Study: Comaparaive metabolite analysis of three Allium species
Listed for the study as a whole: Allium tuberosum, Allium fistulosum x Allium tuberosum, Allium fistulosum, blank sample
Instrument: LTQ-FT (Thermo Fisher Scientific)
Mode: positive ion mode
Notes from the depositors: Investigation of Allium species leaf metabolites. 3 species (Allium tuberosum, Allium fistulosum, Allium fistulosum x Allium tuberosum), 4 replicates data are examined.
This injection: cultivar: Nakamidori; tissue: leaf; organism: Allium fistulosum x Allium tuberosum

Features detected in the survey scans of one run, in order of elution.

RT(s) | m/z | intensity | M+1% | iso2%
2789 | 595.463 | 1.7e4 | - | -
2789 | 464.142 | 1.7e4 | - | -
2791 | 853.499 | 8.1e4 | - | -
2791 | 691.444 | 2.4e4 | - | -
2791 | 537.159 | 2.3e4 | - | -
2791 | 464.125 | 1.9e4 | - | -
2791 | 864.273 | 1.7e4 | - | -
2791 | 1147.064 | 1.7e4 | - | -
2793 | 1132.708 | 2.3e4 | 70 | -
2795 | 609.294 | 9.2e4 | - | -
2795 | 1133.749 | 7.6e4 | 42 | -
2795 | 674.443 | 7.5e4 | 38 | -
2795 | 843.459 | 1.9e4 | - | -
2795 | 954.573 | 1.8e4 | - | -
2797 | 1008.651 | 3.2e4 | - | -
2799 | 378.029 | 5.0e4 | - | -
2799 | 854.501 | 3.9e4 | - | -
2799 | 758.589 | 1.8e4 | - | -
2800 | 960.579 | 2.8e4 | - | -
2800 | 583.406 | 2.0e4 | - | -
2802 | 565.406 | 4.9e4 | - | -
2802 | 618.431 | 4.4e4 | - | -
2802 | 954.647 | 1.7e4 | - | -
2806 | 308.001 | 5.6e4 | - | -
2806 | 700.457 | 4.8e4 | 42 | -
2806 | 658.410 | 2.9e4 | - | -
2806 | 524.372 | 2.2e4 | - | -
2806 | 938.621 | 2.1e4 | - | -
2806 | 376.027 | 2.0e4 | - | -
2808 | 728.525 | 3.3e4 | - | -
2808 | 975.550 | 2.5e4 | - | -
2810 | 381.036 | 4.5e4 | - | -
2810 | 389.119 | 4.5e4 | - | -
2810 | 392.109 | 1.9e4 | - | -
2810 | 954.566 | 1.8e4 | 53 | -
2810 | 266.233 | 1.5e4 | - | -
2811 | 463.125 | 5.2e4 | - | -
2811 | 1279.216 | 4.8e4 | - | -
2811 | 945.574 | 2.8e4 | 51 | -
2813 | 463.137 | 4.1e4 | - | -
2813 | 594.158 | 1.7e4 | - | -
2817 | 310.311 | 2.6e4 | - | -
2817 | 253.086 | 2.2e4 | - | -
2817 | 593.507 | 2.1e4 | - | -
2819 | 946.077 | 2.8e4 | - | -
2819 | 742.197 | 1.7e4 | - | -
2821 | 554.169 | 2.3e4 | - | -
2822 | 754.557 | 1.1e5 | - | -
2822 | 477.280 | 3.0e4 | 30 | -
2822 | 917.614 | 2.2e4 | - | -
2822 | 592.493 | 1.6e4 | - | -
2824 | 463.125 | 6.3e4 | 22 | 24
2824 | 753.538 | 2.5e4 | - | -
2824 | 953.562 | 2.0e4 | - | -
2826 | 932.635 | 7.4e4 | - | -
2826 | 1071.908 | 4.3e4 | 114 | -
2826 | 811.406 | 3.0e4 | - | -
2826 | 537.159 | 2.2e4 | - | -
2826 | 915.586 | 1.6e4 | - | -
2826 | 636.435 | 1.6e4 | - | -
2828 | 565.406 | 9.4e4 | 39 | -
2828 | 694.468 | 5.0e4 | - | -
2828 | 652.421 | 4.3e4 | - | -
2828 | 634.410 | 3.6e4 | - | -
2828 | 565.397 | 1.9e4 | - | -
2830 | 463.125 | 6.6e4 | 30 | -
2830 | 591.490 | 3.2e4 | - | -
2830 | 778.232 | 1.6e4 | - | -
2830 | 376.027 | 1.5e4 | - | -
2832 | 753.569 | 1.6e4 | - | -
2832 | 1123.721 | 1.5e4 | 95 | -
2834 | 380.038 | 2.2e4 | - | -
2834 | 540.940 | 1.8e4 | - | -
2834 | 812.424 | 1.7e4 | - | -
2836 | 609.292 | 9.4e4 | - | -
2836 | 810.939 | 2.6e4 | - | -
2836 | 636.436 | 2.6e4 | - | -
2836 | 280.249 | 2.1e4 | - | -
2836 | 1268.223 | 2.0e4 | - | -
2836 | 810.878 | 1.9e4 | - | -
2838 | 933.638 | 4.1e4 | - | -
2838 | 470.358 | 2.0e4 | - | -
2840 | 613.167 | 3.9e4 | - | -
2840 | 1159.757 | 1.5e4 | - | -
2841 | 541.283 | 3.4e4 | - | -
2843 | 704.489 | 1.1e5 | 31 | -
2843 | 610.296 | 3.2e4 | - | -
2843 | 662.429 | 2.0e4 | - | -
2847 | 382.030 | 3.0e4 | - | -
2847 | 481.158 | 1.6e4 | - | -
2849 | 465.128 | 9.9e4 | - | -
2849 | 378.029 | 4.2e4 | - | -
2849 | 537.159 | 2.6e4 | - | -
2849 | 540.940 | 2.4e4 | - | -
2850 | 308.001 | 4.2e4 | - | -
2850 | 942.628 | 1.8e4 | - | -
2852 | 538.157 | 2.2e4 | - | -
2852 | 1125.651 | 1.5e4 | - | -
2854 | 345.283 | 1.8e4 | - | -
2854 | 390.113 | 1.5e4 | - | -
2856 | 762.495 | 1.7e4 | - | -
2857 | 810.375 | 2.9e4 | - | -
2857 | 782.573 | 1.6e4 | - | -
2859 | 636.426 | 3.9e4 | - | -
2859 | 1124.726 | 1.5e4 | - | -
2861 | 554.169 | 2.3e4 | - | -
2861 | 618.520 | 2.1e4 | - | -
2861 | 738.494 | 1.9e4 | - | -
2862 | 465.121 | 1.8e4 | - | -
2864 | 738.510 | 1.2e5 | 46 | -
2864 | 540.949 | 7.5e4 | - | -
2864 | 601.448 | 2.2e4 | - | -
2864 | 755.544 | 2.0e4 | - | -
2864 | 380.039 | 1.9e4 | - | -
2864 | 1140.699 | 1.6e4 | - | -
2866 | 810.903 | 6.1e4 | - | -
2866 | 635.433 | 5.8e4 | - | -
2866 | 941.624 | 3.5e4 | - | -
2866 | 612.292 | 1.5e4 | - | -
2867 | 602.441 | 2.7e4 | - | -
2867 | 480.151 | 1.7e4 | - | -
2869 | 621.273 | 4.6e4 | 33 | -
2869 | 611.159 | 1.9e4 | - | -
2869 | 615.406 | 1.9e4 | - | -
2869 | 594.158 | 1.8e4 | - | -
2871 | 465.128 | 9.8e4 | - | -
2871 | 617.422 | 7.0e4 | 46 | -
2871 | 308.001 | 4.0e4 | - | -
2871 | 959.655 | 1.8e4 | - | -
2871 | 570.190 | 1.6e4 | - | -
2871 | 815.216 | 1.5e4 | 81 | -
2871 | 614.166 | 1.5e4 | - | -
2872 | 601.437 | 4.9e4 | - | -
2872 | 617.516 | 4.3e4 | - | -
2872 | 754.541 | 3.8e4 | - | -
2872 | 600.420 | 3.2e4 | - | -
2872 | 554.195 | 1.6e4 | - | -
2874 | 568.193 | 6.3e4 | - | -
2874 | 779.570 | 3.2e4 | - | -
2874 | 389.113 | 3.0e4 | - | -
2874 | 519.132 | 2.2e4 | - | -
2874 | 599.401 | 1.8e4 | - | -
2876 | 609.293 | 1.0e5 | - | -
2876 | 958.652 | 3.3e4 | - | -
2876 | 1110.630 | 2.2e4 | 133 | -
2876 | 464.125 | 2.0e4 | - | -
2877 | 378.029 | 4.1e4 | - | -
2877 | 686.523 | 2.2e4 | - | -
2879 | 583.417 | 5.4e4 | 39 | -
2879 | 565.406 | 1.9e4 | - | -
2879 | 728.525 | 1.7e4 | - | -
2879 | 762.496 | 1.6e4 | - | -
2879 | 465.122 | 1.6e4 | - | -
2880 | 718.229 | 1.9e4 | - | -
2880 | 554.186 | 1.8e4 | - | -
2880 | 818.415 | 1.6e4 | - | -
2882 | 308.001 | 4.3e4 | - | -
2882 | 810.437 | 3.3e4 | - | -
2882 | 1123.720 | 2.3e4 | - | -
2882 | 604.437 | 1.7e4 | - | -
2884 | 280.249 | 2.0e4 | - | -
2887 | 463.126 | 7.1e4 | - | -
2887 | 758.589 | 2.0e4 | - | -
2887 | 772.552 | 1.6e4 | - | -
2889 | 470.359 | 1.8e4 | - | -
2890 | 379.039 | 1.2e5 | - | -
2890 | 705.423 | 5.4e4 | 33 | -
2890 | 796.552 | 2.7e4 | - | -
2890 | 644.208 | 1.9e4 | - | -
2890 | 538.141 | 1.7e4 | - | -
2890 | 481.158 | 1.7e4 | - | -
2890 | 599.401 | 1.5e4 | - | -
2892 | 740.461 | 3.9e4 | 28 | -
2892 | 561.380 | 2.2e4 | - | -
2892 | 540.605 | 2.1e4 | - | -
2892 | 810.373 | 1.9e4 | 122 | -
2892 | 1123.756 | 1.6e4 | - | -
2894 | 685.190 | 4.6e4 | - | -
2894 | 738.494 | 2.4e4 | - | -
2894 | 702.202 | 1.9e4 | - | -
2895 | 383.259 | 3.1e4 | - | -
2895 | 554.169 | 3.0e4 | - | -
2897 | 810.938 | 2.4e4 | - | -
2897 | 791.251 | 1.5e4 | - | -
2897 | 938.291 | 1.5e4 | - | -
2899 | 811.406 | 2.8e4 | - | -
2899 | 595.157 | 1.7e4 | - | -
2900 | 463.125 | 7.0e4 | - | -
2900 | 381.036 | 4.6e4 | - | -
2900 | 812.423 | 1.6e4 | - | -
2902 | 378.029 | 4.3e4 | - | -
2902 | 758.556 | 2.9e4 | - | -
2902 | 380.028 | 2.4e4 | - | -
2902 | 600.412 | 2.1e4 | - | -
2902 | 701.399 | 1.9e4 | - | -
2903 | 553.263 | 1.8e4 | - | -
2905 | 568.430 | 1.7e4 | - | -
2907 | 465.129 | 1.1e5 | - | -
2907 | 540.605 | 2.6e4 | 61 | -
2907 | 1140.699 | 1.9e4 | 53 | -
